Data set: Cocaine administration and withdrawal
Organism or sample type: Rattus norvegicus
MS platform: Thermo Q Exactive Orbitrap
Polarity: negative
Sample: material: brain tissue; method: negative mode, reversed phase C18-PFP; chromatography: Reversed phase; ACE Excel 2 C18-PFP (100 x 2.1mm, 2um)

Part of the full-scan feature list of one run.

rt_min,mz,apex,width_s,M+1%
1.77,111.2,8.7e3,2,-
1.77,549.4,8.1e3,2,-
1.77,550.1,7.1e3,2,-
1.77,835.0,6.2e3,2,-
1.77,976.6,5.9e3,4,-
1.77,542.9,5.8e3,2,-
1.77,551.0,8.5e3,3,-
1.77,761.2,7.4e3,3,-
1.77,686.3,6.4e3,3,-
1.78,662.0,3.6e4,3,41
1.78,190.1,2.6e4,2,-
1.78,738.8,2.5e4,3,40
1.78,130.1,2.3e4,2,-
1.78,684.2,1.7e4,2,38
1.78,661.2,1.6e4,3,-
1.78,390.1,1.6e4,3,-
1.78,977.1,1.5e4,1,77
1.78,979.0,1.2e4,2,40
1.78,467.1,1.1e4,3,-
1.78,593.3,9.7e3,2,-
1.78,458.2,8.1e3,2,44
1.78,594.4,7.3e3,3,-
1.78,700.1,5.8e3,2,-
1.78,355.1,5.5e3,2,-
1.79,607.2,3.3e4,2,30
1.79,900.0,2.6e4,3,50
1.79,609.3,1.7e4,2,33
1.79,902.0,1.7e4,3,36
1.79,258.2,1.6e4,4,-
1.79,378.1,8.8e3,2,-
1.79,522.2,7.8e3,2,48
1.80,600.1,8.1e3,2,43
1.80,923.1,7.4e3,3,67
1.80,922.2,6.3e3,2,-
1.80,395.2,9.3e3,2,-
1.81,419.1,1.1e4,2,-
1.82,652.8,1.2e4,2,-
1.82,187.2,9.2e3,2,-
1.82,153.1,5.8e3,2,-
1.83,240.0,2.0e4,2,-
1.83,443.3,1.0e4,2,-
1.83,444.1,6.9e3,2,-
1.83,160.0,5.6e3,3,-
1.84,436.2,3.1e4,4,18
1.84,341.1,2.4e4,2,23
1.84,593.0,1.5e4,2,-
1.84,615.3,6.3e3,3,-
1.84,461.9,5.8e3,2,-
1.84,759.1,9.5e3,1,33
1.84,270.1,9.0e3,2,-
1.85,536.2,6.5e3,2,-
1.86,352.2,1.3e4,2,-
1.86,541.9,1.1e4,3,45
1.86,544.0,6.5e3,3,-
1.86,381.2,5.5e3,3,-
1.87,356.0,2.2e4,2,17
1.87,492.2,6.7e3,3,-
1.87,285.0,6.0e3,4,-
1.87,125.1,5.7e3,4,-
1.87,194.1,5.5e3,4,-
1.88,414.1,1.3e4,2,-
1.88,349.2,8.9e3,2,-
1.88,241.2,8.5e3,2,-
1.88,332.2,8.3e3,3,-
1.88,528.4,8.0e3,2,-
1.88,529.2,7.3e3,3,-
1.88,775.1,7.1e3,3,-
1.88,499.2,7.1e3,3,-
1.89,715.3,2.8e4,1,37
1.89,345.1,2.7e4,1,25
1.89,526.3,2.4e4,2,50
1.89,215.2,2.0e4,2,-
1.89,231.1,2.0e4,2,18
1.89,551.2,1.6e4,4,39
1.89,540.3,1.3e4,3,-
1.89,344.2,1.2e4,3,-
1.89,385.2,1.1e4,2,-
1.89,331.1,1.1e4,4,-
1.89,154.1,9.4e3,2,-
1.89,596.3,9.2e3,2,36
1.89,367.3,9.0e3,4,-
1.89,239.1,8.7e3,3,-
1.89,560.2,8.7e3,3,54
1.89,315.2,6.4e3,4,-
1.89,402.2,6.1e3,4,-
1.89,792.1,6.0e3,4,-
1.89,491.0,5.7e3,2,-
1.90,521.2,1.5e4,3,41
1.90,219.3,1.1e4,3,-
1.90,617.3,7.1e3,2,-
1.90,618.3,6.8e3,3,-
1.90,592.2,6.4e3,3,-
1.90,695.4,6.0e3,3,-
1.90,467.1,6.0e3,4,-
1.90,387.3,5.7e3,4,-
1.90,245.1,2.1e4,2,26
1.90,187.2,1.6e4,3,-
1.90,359.2,7.2e3,6,-
1.90,272.1,6.9e3,4,-
1.90,707.1,6.4e3,4,-
